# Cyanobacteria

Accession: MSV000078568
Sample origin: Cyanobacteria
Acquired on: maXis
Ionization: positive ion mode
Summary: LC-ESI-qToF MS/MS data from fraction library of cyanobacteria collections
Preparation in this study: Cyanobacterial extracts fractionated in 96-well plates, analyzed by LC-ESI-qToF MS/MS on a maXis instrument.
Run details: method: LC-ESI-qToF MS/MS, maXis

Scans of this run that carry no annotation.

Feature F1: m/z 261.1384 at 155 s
m/z 110.045, Int. 6148;
m/z 129.936, Int. 5626;
m/z 134.956, Int. 5207;
m/z 135.993, Int. 5103;
m/z 136.951, Int. 4896;
m/z 150.949, Int. 8963;
m/z 161.190, Int. 5103;
m/z 180.940, Int. 5315;
m/z 202.979, Int. 7085;
m/z 218.938, Int. 5315;
m/z 219.099, Int. 9999;
m/z 219.934, Int. 5522;
m/z 238.993, Int. 5315;
m/z 259.122, Int. 9688

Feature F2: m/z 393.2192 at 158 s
m/z 132.038, Int. 7710;
m/z 149.024, Int. 7917;
m/z 152.948, Int. 7498;
m/z 167.030, Int. 8123;
m/z 201.057, Int. 9374;
m/z 238.934, Int. 7917;
m/z 275.088, Int. 9999;
m/z 285.169, Int. 7917;
m/z 287.938, Int. 7917;
m/z 335.691, Int. 9374;
m/z 337.034, Int. 8748;
m/z 350.198, Int. 9999;
m/z 391.181, Int. 7498

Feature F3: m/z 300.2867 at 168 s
m/z 92.117, Int. 4684;
m/z 111.047, Int. 5159;
m/z 140.143, Int. 9999;
m/z 141.145, Int. 5000;
m/z 162.973, Int. 8573;
m/z 212.087, Int. 4762;
m/z 219.097, Int. 6905;
m/z 240.985, Int. 5475;
m/z 257.249, Int. 8409;
m/z 258.958, Int. 5159;
m/z 265.247, Int. 4840;
m/z 294.782, Int. 5159;
m/z 298.130, Int. 6032;
m/z 298.164, Int. 4684

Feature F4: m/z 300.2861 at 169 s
m/z 140.144, Int. 9999;
m/z 162.974, Int. 3486;
m/z 171.128, Int. 3587;
m/z 181.070, Int. 3031;
m/z 197.975, Int. 3789;
m/z 209.151, Int. 4344;
m/z 219.099, Int. 4697;
m/z 220.102, Int. 3890;
m/z 240.988, Int. 4092;
m/z 257.245, Int. 4495;
m/z 263.737, Int. 9999;
m/z 264.235, Int. 6011;
m/z 298.133, Int. 5961;
m/z 298.305, Int. 4092

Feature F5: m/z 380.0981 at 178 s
m/z 90.978, Int. 8803;
m/z 107.050, Int. 8803;
m/z 137.058, Int. 8654;
m/z 165.102, Int. 8205;
m/z 177.089, Int. 9999;
m/z 195.064, Int. 8654;
m/z 199.072, Int. 9551;
m/z 245.068, Int. 9551;
m/z 261.008, Int. 8205;
m/z 285.188, Int. 9401;
m/z 301.147, Int. 8205;
m/z 303.154, Int. 9999;
m/z 320.938, Int. 8205;
m/z 346.218, Int. 9999

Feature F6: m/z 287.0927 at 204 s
m/z 101.002, Int. 5179;
m/z 125.092, Int. 6627;
m/z 146.013, Int. 7108;
m/z 159.121, Int. 5540;
m/z 192.989, Int. 6386;
m/z 200.117, Int. 6627;
m/z 220.933, Int. 9999;
m/z 240.951, Int. 5420;
m/z 248.083, Int. 5781;
m/z 255.102, Int. 6745;
m/z 265.105, Int. 5904;
m/z 285.113, Int. 5781;
m/z 285.157, Int. 5299;
m/z 285.303, Int. 7226

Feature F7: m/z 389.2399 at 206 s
m/z 95.051, Int. 2073;
m/z 133.069, Int. 2255;
m/z 149.024, Int. 2618;
m/z 167.033, Int. 1964;
m/z 205.002, Int. 2147;
m/z 205.083, Int. 1891;
m/z 262.152, Int. 1818;
m/z 287.126, Int. 1818;
m/z 330.344, Int. 1964;
m/z 335.040, Int. 1927;
m/z 340.952, Int. 1818;
m/z 369.897, Int. 1782;
m/z 374.993, Int. 1782;
m/z 387.211, Int. 9999

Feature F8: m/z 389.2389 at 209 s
m/z 149.027, Int. 4203;
m/z 158.151, Int. 2785;
m/z 165.077, Int. 2954;
m/z 197.102, Int. 2841;
m/z 213.066, Int. 2785;
m/z 230.122, Int. 2841;
m/z 231.104, Int. 3124;
m/z 235.131, Int. 2841;
m/z 245.101, Int. 3353;
m/z 279.060, Int. 2841;
m/z 308.908, Int. 5113;
m/z 356.071, Int. 2727;
m/z 370.904, Int. 3124;
m/z 387.215, Int. 9999

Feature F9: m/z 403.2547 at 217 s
m/z 200.956, Int. 2156;
m/z 213.068, Int. 2353;
m/z 223.065, Int. 2255;
m/z 301.110, Int. 2255;
m/z 308.163, Int. 2450;
m/z 314.011, Int. 2108;
m/z 322.863, Int. 2205;
m/z 339.150, Int. 2059;
m/z 340.904, Int. 2009;
m/z 343.053, Int. 3039;
m/z 360.840, Int. 2059;
m/z 373.011, Int. 2353;
m/z 401.229, Int. 9999;
m/z 401.685, Int. 2304

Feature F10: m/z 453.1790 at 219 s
m/z 165.130, Int. 5713;
m/z 170.009, Int. 6105;
m/z 269.039, Int. 6755;
m/z 275.059, Int. 6363;
m/z 297.828, Int. 6105;
m/z 298.175, Int. 6363;
m/z 319.073, Int. 6883;
m/z 321.206, Int. 5844;
m/z 334.967, Int. 7921;
m/z 387.186, Int. 6233;
m/z 450.199, Int. 9738;
m/z 450.250, Int. 6363;
m/z 451.202, Int. 9738;
m/z 451.259, Int. 9999

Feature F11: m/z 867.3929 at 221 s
m/z 437.188, Int. 674;
m/z 438.196, Int. 477;
m/z 451.181, Int. 300;
m/z 453.167, Int. 9999;
m/z 454.170, Int. 3462;
m/z 455.167, Int. 1304;
m/z 456.166, Int. 510;
m/z 498.141, Int. 201

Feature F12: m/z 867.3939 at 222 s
m/z 437.192, Int. 448;
m/z 438.201, Int. 295;
m/z 453.166, Int. 9999;
m/z 454.170, Int. 2365;
m/z 455.170, Int. 1272;
m/z 456.167, Int. 285

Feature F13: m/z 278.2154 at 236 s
m/z 131.079, Int. 8597;
m/z 135.118, Int. 7371;
m/z 140.957, Int. 8068;
m/z 150.049, Int. 8773;
m/z 161.077, Int. 7723;
m/z 169.053, Int. 9999;
m/z 194.010, Int. 9478;
m/z 197.124, Int. 7723;
m/z 201.925, Int. 7371;
m/z 213.923, Int. 8244;
m/z 219.058, Int. 8421;
m/z 245.167, Int. 9478;
m/z 246.118, Int. 8773;
m/z 259.170, Int. 9125

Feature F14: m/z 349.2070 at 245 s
m/z 110.108, Int. 8230;
m/z 170.014, Int. 7643;
m/z 178.142, Int. 7643;
m/z 215.183, Int. 7056;
m/z 228.113, Int. 8382;
m/z 249.152, Int. 7056;
m/z 255.204, Int. 7352;
m/z 271.130, Int. 8382;
m/z 274.911, Int. 7498;
m/z 314.904, Int. 7498;
m/z 315.197, Int. 7056;
m/z 329.245, Int. 6910;
m/z 330.919, Int. 8527;
m/z 333.651, Int. 9999

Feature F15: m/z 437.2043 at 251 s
m/z 79.923, Int. 4746;
m/z 137.060, Int. 4444;
m/z 189.091, Int. 4646;
m/z 214.182, Int. 4545;
m/z 275.973, Int. 4545;
m/z 283.261, Int. 6363;
m/z 287.888, Int. 5152;
m/z 321.898, Int. 5048;
m/z 357.146, Int. 5957;
m/z 360.043, Int. 4746;
m/z 383.218, Int. 5048;
m/z 386.896, Int. 4947;
m/z 434.243, Int. 5253;
m/z 435.269, Int. 9999

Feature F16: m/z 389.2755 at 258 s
m/z 65.902, Int. 7584;
m/z 149.031, Int. 9999;
m/z 149.131, Int. 8274;
m/z 150.029, Int. 7929;
m/z 164.959, Int. 9309;
m/z 215.113, Int. 8446;
m/z 267.929, Int. 7411;
m/z 274.884, Int. 8446;
m/z 287.878, Int. 9136;
m/z 306.939, Int. 7411;
m/z 323.275, Int. 7756;
m/z 328.891, Int. 7584;
m/z 363.074, Int. 8101;
m/z 366.091, Int. 7584

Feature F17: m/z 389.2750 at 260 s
m/z 167.028, Int. 6974;
m/z 191.152, Int. 7238;
m/z 197.135, Int. 6446;
m/z 205.010, Int. 6446;
m/z 248.731, Int. 7761;
m/z 285.940, Int. 6314;
m/z 290.928, Int. 7370;
m/z 299.231, Int. 5791;
m/z 300.182, Int. 6182;
m/z 305.911, Int. 5791;
m/z 312.191, Int. 5918;
m/z 341.117, Int. 5791;
m/z 367.890, Int. 6050;
m/z 387.213, Int. 9999

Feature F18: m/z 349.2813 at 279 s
m/z 58.018, Int. 609;
m/z 149.097, Int. 1140;
m/z 191.142, Int. 587;
m/z 218.909, Int. 722;
m/z 271.143, Int. 609;
m/z 293.139, Int. 700;
m/z 293.745, Int. 609;
m/z 296.141, Int. 621;
m/z 303.270, Int. 937;
m/z 304.267, Int. 892;
m/z 308.964, Int. 598;
m/z 331.263, Int. 9999;
m/z 332.265, Int. 2392;
m/z 339.920, Int. 621

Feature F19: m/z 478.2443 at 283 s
m/z 220.791, Int. 7458;
m/z 257.971, Int. 7140;
m/z 260.203, Int. 7140;
m/z 342.126, Int. 9999;
m/z 350.894, Int. 7301;
m/z 365.669, Int. 9520;
m/z 381.072, Int. 7140;
m/z 381.876, Int. 7301;
m/z 397.205, Int. 7619;
m/z 398.121, Int. 7775;
m/z 399.246, Int. 7301;
m/z 411.248, Int. 9207;
m/z 421.888, Int. 7301;
m/z 476.578, Int. 7140

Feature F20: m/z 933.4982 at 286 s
m/z 417.894, Int. 486;
m/z 457.875, Int. 499;
m/z 478.230, Int. 9999;
m/z 478.403, Int. 537;
m/z 479.238, Int. 1329;
m/z 480.231, Int. 4309;
m/z 481.224, Int. 908;
m/z 515.888, Int. 499;
m/z 550.735, Int. 460;
m/z 718.708, Int. 499;
m/z 727.865, Int. 473;
m/z 799.769, Int. 473;
m/z 874.253, Int. 486;
m/z 887.280, Int. 486

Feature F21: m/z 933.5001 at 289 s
m/z 478.233, Int. 9999;
m/z 479.236, Int. 3054;
m/z 480.230, Int. 2712;
m/z 481.232, Int. 1027;
m/z 482.235, Int. 419

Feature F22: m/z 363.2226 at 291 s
m/z 136.937, Int. 4403;
m/z 158.960, Int. 3688;
m/z 172.018, Int. 4165;
m/z 194.118, Int. 5949;
m/z 226.950, Int. 9999;
m/z 227.137, Int. 4403;
m/z 262.158, Int. 6187;
m/z 305.258, Int. 5355;
m/z 329.065, Int. 4285;
m/z 331.259, Int. 5117;
m/z 361.212, Int. 4165

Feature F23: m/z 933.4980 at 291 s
m/z 478.234, Int. 9999;
m/z 479.235, Int. 2110;
m/z 480.230, Int. 2257;
m/z 481.232, Int. 578;
m/z 482.237, Int. 246

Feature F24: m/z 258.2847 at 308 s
m/z 137.107, Int. 6020;
m/z 151.123, Int. 5224;
m/z 153.094, Int. 5453;
m/z 179.963, Int. 9999;
m/z 182.079, Int. 5906;
m/z 197.077, Int. 5000;
m/z 197.977, Int. 5338;
m/z 199.023, Int. 5114;
m/z 202.162, Int. 6474;
m/z 207.176, Int. 5682;
m/z 232.929, Int. 9088;
m/z 255.938, Int. 5338;
m/z 256.079, Int. 5114;
m/z 256.262, Int. 8973

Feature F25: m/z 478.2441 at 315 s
m/z 107.966, Int. 8306;
m/z 169.108, Int. 9324;
m/z 182.084, Int. 8306;
m/z 253.076, Int. 9157;
m/z 310.219, Int. 9490;
m/z 344.124, Int. 9324;
m/z 363.223, Int. 8982;
m/z 368.006, Int. 8982;
m/z 370.154, Int. 9999;
m/z 372.390, Int. 9157;
m/z 382.705, Int. 8306;
m/z 387.156, Int. 8477;
m/z 406.022, Int. 8306;
m/z 432.213, Int. 8982

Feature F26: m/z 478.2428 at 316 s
m/z 296.166, Int. 8361;
m/z 336.193, Int. 7212;
m/z 336.693, Int. 8031;
m/z 391.956, Int. 7377;
m/z 393.056, Int. 7866;
m/z 402.003, Int. 7377;
m/z 405.161, Int. 7866;
m/z 422.040, Int. 9999;
m/z 424.025, Int. 8196;
m/z 424.316, Int. 9015;
m/z 429.179, Int. 8031;
m/z 442.330, Int. 7866;
m/z 476.316, Int. 7707;
m/z 476.379, Int. 8196

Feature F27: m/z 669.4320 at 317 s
m/z 149.071, Int. 7414;
m/z 223.128, Int. 7761;
m/z 226.955, Int. 7761;
m/z 262.936, Int. 7067;
m/z 373.404, Int. 8102;
m/z 392.169, Int. 6379;
m/z 404.864, Int. 6552;
m/z 462.865, Int. 6379;
m/z 536.163, Int. 7240;
m/z 547.087, Int. 6379;
m/z 579.454, Int. 6552;
m/z 588.108, Int. 9999;
m/z 605.428, Int. 6552;
m/z 652.491, Int. 7240

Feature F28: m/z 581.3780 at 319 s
m/z 219.095, Int. 6611;
m/z 242.195, Int. 7092;
m/z 257.160, Int. 7256;
m/z 276.150, Int. 6611;
m/z 313.138, Int. 6769;
m/z 332.224, Int. 8223;
m/z 414.085, Int. 6447;
m/z 469.378, Int. 7578;
m/z 471.203, Int. 7420;
m/z 492.916, Int. 8387;
m/z 524.259, Int. 6447;
m/z 528.335, Int. 6447;
m/z 579.157, Int. 6447;
m/z 579.346, Int. 9999

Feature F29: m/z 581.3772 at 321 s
m/z 135.055, Int. 8178;
m/z 157.077, Int. 7091;
m/z 242.275, Int. 7817;
m/z 307.110, Int. 7091;
m/z 319.003, Int. 7091;
m/z 338.905, Int. 7456;
m/z 341.070, Int. 7091;
m/z 375.024, Int. 7998;
m/z 375.205, Int. 7456;
m/z 406.824, Int. 7091;
m/z 407.820, Int. 6911;
m/z 428.782, Int. 8366;
m/z 519.856, Int. 9999;
m/z 579.419, Int. 7272

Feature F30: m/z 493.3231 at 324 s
m/z 171.058, Int. 3812;
m/z 181.017, Int. 3668;
m/z 263.159, Int. 4244;
m/z 279.144, Int. 3524;
m/z 280.159, Int. 3596;
m/z 288.925, Int. 9999;
m/z 310.131, Int. 3740;
m/z 338.913, Int. 4028;
m/z 371.170, Int. 3524;
m/z 406.934, Int. 3524;
m/z 421.186, Int. 3740;
m/z 424.174, Int. 5824;
m/z 428.190, Int. 3524;
m/z 442.193, Int. 5680

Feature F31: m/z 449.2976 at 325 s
m/z 98.030, Int. 6925;
m/z 191.064, Int. 5848;
m/z 243.118, Int. 6308;
m/z 293.125, Int. 6925;
m/z 318.861, Int. 5387;
m/z 337.164, Int. 6925;
m/z 337.215, Int. 7541;
m/z 351.121, Int. 6308;
m/z 365.144, Int. 5848;
m/z 366.149, Int. 9999;
m/z 371.182, Int. 6308;
m/z 396.729, Int. 7541;
m/z 397.177, Int. 5848;
m/z 446.150, Int. 8157

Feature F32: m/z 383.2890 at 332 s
m/z 121.065, Int. 720;
m/z 165.092, Int. 720;
m/z 207.101, Int. 705;
m/z 210.133, Int. 984;
m/z 235.133, Int. 690;
m/z 250.939, Int. 793;
m/z 271.153, Int. 9999;
m/z 272.157, Int. 1615;
m/z 273.158, Int. 705;
m/z 304.958, Int. 720;
m/z 305.222, Int. 734;
m/z 321.203, Int. 1909;
m/z 341.139, Int. 911;
m/z 364.858, Int. 690

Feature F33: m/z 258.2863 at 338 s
m/z 60.045, Int. 2900;
m/z 95.088, Int. 3269;
m/z 101.950, Int. 3023;
m/z 116.932, Int. 2837;
m/z 147.121, Int. 3269;
m/z 151.113, Int. 2837;
m/z 163.144, Int. 3023;
m/z 173.157, Int. 3701;
m/z 196.967, Int. 3209;
m/z 211.014, Int. 2963;
m/z 220.944, Int. 3086;
m/z 225.200, Int. 2900;
m/z 231.264, Int. 3209;
m/z 256.299, Int. 9999

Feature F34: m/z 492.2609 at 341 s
m/z 217.066, Int. 4814;
m/z 225.132, Int. 5000;
m/z 288.920, Int. 9999;
m/z 300.919, Int. 5464;
m/z 352.131, Int. 5464;
m/z 385.144, Int. 5094;
m/z 401.170, Int. 7129;
m/z 441.307, Int. 5185;
m/z 442.210, Int. 6206;
m/z 444.204, Int. 5279;
m/z 444.993, Int. 4814;
m/z 451.147, Int. 5094;
m/z 452.183, Int. 5370;
m/z 489.768, Int. 5279

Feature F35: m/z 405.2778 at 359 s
m/z 152.138, Int. 9245;
m/z 170.014, Int. 8867;
m/z 176.980, Int. 9807;
m/z 199.115, Int. 8490;
m/z 221.184, Int. 9999;
m/z 225.140, Int. 9807;
m/z 260.086, Int. 8490;
m/z 288.921, Int. 8490;
m/z 289.923, Int. 8490;
m/z 307.875, Int. 9053;
m/z 353.265, Int. 9053;
m/z 376.023, Int. 8676;
m/z 392.058, Int. 9245;
m/z 403.371, Int. 8867

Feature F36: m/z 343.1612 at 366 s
m/z 135.049, Int. 5383;
m/z 187.011, Int. 5054;
m/z 240.231, Int. 5274;
m/z 248.013, Int. 5274;
m/z 250.130, Int. 7141;
m/z 250.278, Int. 5712;
m/z 266.142, Int. 5274;
m/z 286.148, Int. 5822;
m/z 297.251, Int. 5164;
m/z 301.141, Int. 9999;
m/z 308.094, Int. 5274;
m/z 309.156, Int. 5932;
m/z 320.664, Int. 5383;
m/z 327.224, Int. 5274

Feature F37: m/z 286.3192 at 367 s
m/z 107.964, Int. 7033;
m/z 116.067, Int. 6718;
m/z 147.086, Int. 7813;
m/z 149.064, Int. 7656;
m/z 154.967, Int. 6561;
m/z 156.106, Int. 7033;
m/z 175.114, Int. 6718;
m/z 217.985, Int. 8594;
m/z 220.939, Int. 6875;
m/z 222.896, Int. 7499;
m/z 226.915, Int. 7342;
m/z 268.299, Int. 6718;
m/z 284.291, Int. 9999;
m/z 284.327, Int. 8280

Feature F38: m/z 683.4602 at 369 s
m/z 135.053, Int. 9999;
m/z 158.960, Int. 6663;
m/z 286.165, Int. 6110;
m/z 343.171, Int. 6387;
m/z 347.163, Int. 6802;
m/z 413.220, Int. 6525;
m/z 420.187, Int. 7082;
m/z 425.096, Int. 7082;
m/z 631.896, Int. 6525;
m/z 635.784, Int. 6802;
m/z 662.465, Int. 6110;
m/z 679.532, Int. 6802;
m/z 680.497, Int. 9576;
m/z 681.102, Int. 6525

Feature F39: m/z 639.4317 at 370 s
m/z 166.086, Int. 8793;
m/z 235.127, Int. 8620;
m/z 254.076, Int. 7237;
m/z 263.875, Int. 9826;
m/z 294.947, Int. 9999;
m/z 301.140, Int. 7237;
m/z 331.099, Int. 7411;
m/z 385.176, Int. 8620;
m/z 401.964, Int. 7757;
m/z 491.857, Int. 7411;
m/z 550.808, Int. 7411;
m/z 553.300, Int. 7584;
m/z 622.294, Int. 8273;
m/z 636.747, Int. 8447

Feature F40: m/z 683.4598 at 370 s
m/z 214.188, Int. 7243;
m/z 218.164, Int. 7412;
m/z 226.951, Int. 6895;
m/z 249.124, Int. 9656;
m/z 271.988, Int. 9313;
m/z 338.135, Int. 6895;
m/z 397.325, Int. 6726;
m/z 501.066, Int. 7243;
m/z 516.149, Int. 6895;
m/z 525.148, Int. 7586;
m/z 585.789, Int. 8104;
m/z 597.335, Int. 6895;
m/z 616.781, Int. 9999;
m/z 657.797, Int. 7243

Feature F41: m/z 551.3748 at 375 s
m/z 186.091, Int. 5114;
m/z 199.094, Int. 5114;
m/z 279.992, Int. 5927;
m/z 283.004, Int. 5812;
m/z 321.185, Int. 6858;
m/z 361.953, Int. 5462;
m/z 418.879, Int. 7442;
m/z 422.839, Int. 5462;
m/z 465.249, Int. 9999;
m/z 466.247, Int. 7553;
m/z 474.390, Int. 5694;
m/z 502.525, Int. 5580;
m/z 541.467, Int. 5229;
m/z 549.313, Int. 7206

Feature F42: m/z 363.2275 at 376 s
m/z 81.911, Int. 6612;
m/z 160.926, Int. 6290;
m/z 168.152, Int. 5968;
m/z 171.120, Int. 6127;
m/z 191.985, Int. 8387;
m/z 232.923, Int. 7259;
m/z 258.105, Int. 7418;
m/z 262.172, Int. 6612;
m/z 287.970, Int. 6290;
m/z 315.841, Int. 9999;
m/z 334.105, Int. 6612;
m/z 347.253, Int. 6774;
m/z 350.029, Int. 6774;
m/z 361.238, Int. 8228

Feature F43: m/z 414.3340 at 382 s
m/z 121.064, Int. 572;
m/z 122.071, Int. 429;
m/z 127.043, Int. 580;
m/z 133.083, Int. 1127;
m/z 165.089, Int. 1034;
m/z 209.113, Int. 614;
m/z 235.167, Int. 429;
m/z 246.128, Int. 446;
m/z 271.153, Int. 9999;
m/z 272.158, Int. 1337;
m/z 335.257, Int. 479;
m/z 357.135, Int. 437;
m/z 397.292, Int. 2363;
m/z 398.296, Int. 1059

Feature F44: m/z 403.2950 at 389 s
m/z 140.147, Int. 5383;
m/z 171.071, Int. 6409;
m/z 248.127, Int. 5639;
m/z 298.166, Int. 6923;
m/z 314.044, Int. 5896;
m/z 314.224, Int. 5383;
m/z 347.288, Int. 7049;
m/z 347.866, Int. 5130;
m/z 350.961, Int. 6666;
m/z 353.942, Int. 6796;
m/z 356.192, Int. 5639;
m/z 382.807, Int. 5896;
m/z 384.330, Int. 5639;
m/z 401.269, Int. 9999

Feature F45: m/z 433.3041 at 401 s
m/z 160.118, Int. 3262;
m/z 169.060, Int. 3888;
m/z 171.082, Int. 4513;
m/z 226.962, Int. 3540;
m/z 227.163, Int. 4097;
m/z 256.915, Int. 3333;
m/z 268.086, Int. 3056;
m/z 293.161, Int. 2846;
m/z 313.224, Int. 2846;
m/z 350.083, Int. 3124;
m/z 398.699, Int. 3262;
m/z 401.138, Int. 2985;
m/z 430.320, Int. 4374;
m/z 431.283, Int. 9999

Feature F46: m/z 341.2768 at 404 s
m/z 133.066, Int. 4212;
m/z 170.959, Int. 4315;
m/z 194.073, Int. 5369;
m/z 207.099, Int. 9999;
m/z 224.138, Int. 6634;
m/z 240.073, Int. 4844;
m/z 245.147, Int. 4526;
m/z 250.044, Int. 6213;
m/z 251.121, Int. 4105;
m/z 262.821, Int. 5580;
m/z 322.944, Int. 4948;
m/z 333.703, Int. 5580;
m/z 339.211, Int. 4634;
m/z 339.291, Int. 4526

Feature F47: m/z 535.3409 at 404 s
m/z 193.115, Int. 6058;
m/z 201.133, Int. 6338;
m/z 257.190, Int. 8029;
m/z 351.275, Int. 7043;
m/z 387.235, Int. 9999;
m/z 402.178, Int. 5774;
m/z 412.860, Int. 6058;
m/z 424.189, Int. 5774;
m/z 424.898, Int. 5774;
m/z 433.150, Int. 6058;
m/z 440.478, Int. 8450;
m/z 477.044, Int. 7465;
m/z 499.147, Int. 5494;
m/z 532.427, Int. 5916

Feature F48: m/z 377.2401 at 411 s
m/z 134.987, Int. 2611;
m/z 202.895, Int. 2546;
m/z 212.046, Int. 2484;
m/z 217.265, Int. 2356;
m/z 220.172, Int. 2611;
m/z 262.022, Int. 2611;
m/z 267.194, Int. 2484;
m/z 293.280, Int. 3057;
m/z 294.061, Int. 2484;
m/z 315.673, Int. 2546;
m/z 339.064, Int. 3057;
m/z 361.274, Int. 2930;
m/z 363.281, Int. 2738;
m/z 375.247, Int. 9999

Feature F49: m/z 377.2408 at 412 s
m/z 179.147, Int. 2987;
m/z 243.952, Int. 2922;
m/z 259.240, Int. 2466;
m/z 279.192, Int. 2726;
m/z 294.936, Int. 2792;
m/z 300.874, Int. 3181;
m/z 303.198, Int. 2662;
m/z 331.903, Int. 3311;
m/z 337.824, Int. 2532;
m/z 338.146, Int. 3311;
m/z 346.240, Int. 3052;
m/z 369.192, Int. 2532;
m/z 375.245, Int. 9999;
m/z 375.284, Int. 3181

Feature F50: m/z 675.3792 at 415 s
m/z 167.200, Int. 991;
m/z 195.119, Int. 1146;
m/z 226.952, Int. 1850;
m/z 255.021, Int. 991;
m/z 279.135, Int. 1101;
m/z 310.269, Int. 947;
m/z 349.177, Int. 9999;
m/z 350.031, Int. 1123;
m/z 350.180, Int. 4560;
m/z 391.106, Int. 947;
m/z 447.265, Int. 1101;
m/z 585.755, Int. 1035;
m/z 600.780, Int. 1035;
m/z 622.299, Int. 1035

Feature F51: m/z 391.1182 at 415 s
m/z 149.024, Int. 1344;
m/z 222.960, Int. 847;
m/z 242.013, Int. 884;
m/z 251.869, Int. 958;
m/z 274.909, Int. 828;
m/z 303.170, Int. 847;
m/z 315.231, Int. 828;
m/z 318.198, Int. 1197;
m/z 321.187, Int. 1031;
m/z 336.395, Int. 1013;
m/z 343.162, Int. 994;
m/z 357.245, Int. 958;
m/z 389.229, Int. 2431;
m/z 389.265, Int. 9999

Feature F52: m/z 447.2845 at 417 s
m/z 226.953, Int. 4328;
m/z 243.943, Int. 4232;
m/z 321.747, Int. 4423;
m/z 339.193, Int. 4808;
m/z 349.178, Int. 7792;
m/z 364.918, Int. 4617;
m/z 373.455, Int. 5481;
m/z 386.981, Int. 4328;
m/z 388.109, Int. 4808;
m/z 393.274, Int. 4714;
m/z 443.204, Int. 5099;
m/z 445.289, Int. 9999;
m/z 445.340, Int. 4328;
m/z 445.404, Int. 4328

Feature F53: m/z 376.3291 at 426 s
m/z 171.021, Int. 8331;
m/z 211.033, Int. 9999;
m/z 226.953, Int. 8538;
m/z 227.139, Int. 9999;
m/z 260.914, Int. 7705;
m/z 283.913, Int. 8746;
m/z 298.128, Int. 8331;
m/z 301.087, Int. 7290;
m/z 306.892, Int. 7290

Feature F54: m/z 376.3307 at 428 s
m/z 149.029, Int. 8969;
m/z 157.118, Int. 8623;
m/z 220.125, Int. 7760;
m/z 277.147, Int. 7069;
m/z 297.240, Int. 7069;
m/z 297.961, Int. 9999;
m/z 303.960, Int. 7414;
m/z 307.150, Int. 9308;
m/z 309.827, Int. 7414;
m/z 311.009, Int. 8105;
m/z 312.910, Int. 8623;
m/z 313.202, Int. 7932;
m/z 327.177, Int. 7414;
m/z 365.210, Int. 7069

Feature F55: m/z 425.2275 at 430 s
m/z 241.057, Int. 2966;
m/z 249.820, Int. 2901;
m/z 271.157, Int. 2837;
m/z 288.924, Int. 5870;
m/z 311.300, Int. 3094;
m/z 339.167, Int. 3030;
m/z 347.247, Int. 3030;
m/z 355.239, Int. 2901;
m/z 357.155, Int. 2966;
m/z 359.083, Int. 2966;
m/z 365.193, Int. 9999;
m/z 366.197, Int. 4191;
m/z 423.225, Int. 4902;
m/z 423.668, Int. 2966

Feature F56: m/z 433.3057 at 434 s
m/z 155.032, Int. 3144;
m/z 158.964, Int. 3786;
m/z 194.089, Int. 3358;
m/z 226.952, Int. 9999;
m/z 269.211, Int. 3286;
m/z 291.143, Int. 3572;
m/z 294.142, Int. 3643;
m/z 317.169, Int. 3072;
m/z 339.199, Int. 3929;
m/z 350.853, Int. 3072;
m/z 356.835, Int. 3215;
m/z 365.871, Int. 3215;
m/z 418.763, Int. 4214;
m/z 431.287, Int. 3857

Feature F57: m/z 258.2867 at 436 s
m/z 149.033, Int. 3830;
m/z 152.002, Int. 3738;
m/z 158.114, Int. 3924;
m/z 167.078, Int. 3924;
m/z 170.010, Int. 3924;
m/z 178.986, Int. 4577;
m/z 180.858, Int. 4205;
m/z 198.943, Int. 5230;
m/z 207.206, Int. 3738;
m/z 213.864, Int. 3738;
m/z 214.918, Int. 3738;
m/z 250.969, Int. 3738;
m/z 256.264, Int. 9999

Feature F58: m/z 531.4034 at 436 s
m/z 158.969, Int. 7408;
m/z 235.088, Int. 8515;
m/z 282.928, Int. 7779;
m/z 303.942, Int. 8332;
m/z 329.033, Int. 7591;
m/z 330.902, Int. 7220;
m/z 347.176, Int. 7408;
m/z 380.781, Int. 7591;
m/z 397.272, Int. 7408;
m/z 414.206, Int. 9999;
m/z 448.852, Int. 8703;
m/z 498.773, Int. 7591;
m/z 502.910, Int. 9999;
m/z 529.322, Int. 7408

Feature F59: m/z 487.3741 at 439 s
m/z 185.095, Int. 4688;
m/z 255.969, Int. 4586;
m/z 260.220, Int. 5106;
m/z 282.861, Int. 5208;
m/z 293.212, Int. 4791;
m/z 319.876, Int. 4688;
m/z 332.940, Int. 4688;
m/z 349.033, Int. 4791;
m/z 384.152, Int. 8439;
m/z 403.988, Int. 5000;
m/z 411.369, Int. 4688;
m/z 419.183, Int. 9999;
m/z 461.196, Int. 5106;
m/z 485.359, Int. 4791

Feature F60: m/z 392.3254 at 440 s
m/z 156.137, Int. 3442;
m/z 167.035, Int. 3765;
m/z 178.119, Int. 3700;
m/z 206.145, Int. 4805;
m/z 220.169, Int. 5781;
m/z 221.176, Int. 9999;
m/z 235.187, Int. 3962;
m/z 250.177, Int. 5517;
m/z 251.176, Int. 3506;
m/z 290.208, Int. 5455;
m/z 317.269, Int. 3571;
m/z 374.300, Int. 8374;
m/z 375.312, Int. 5000;
m/z 389.273, Int. 4285
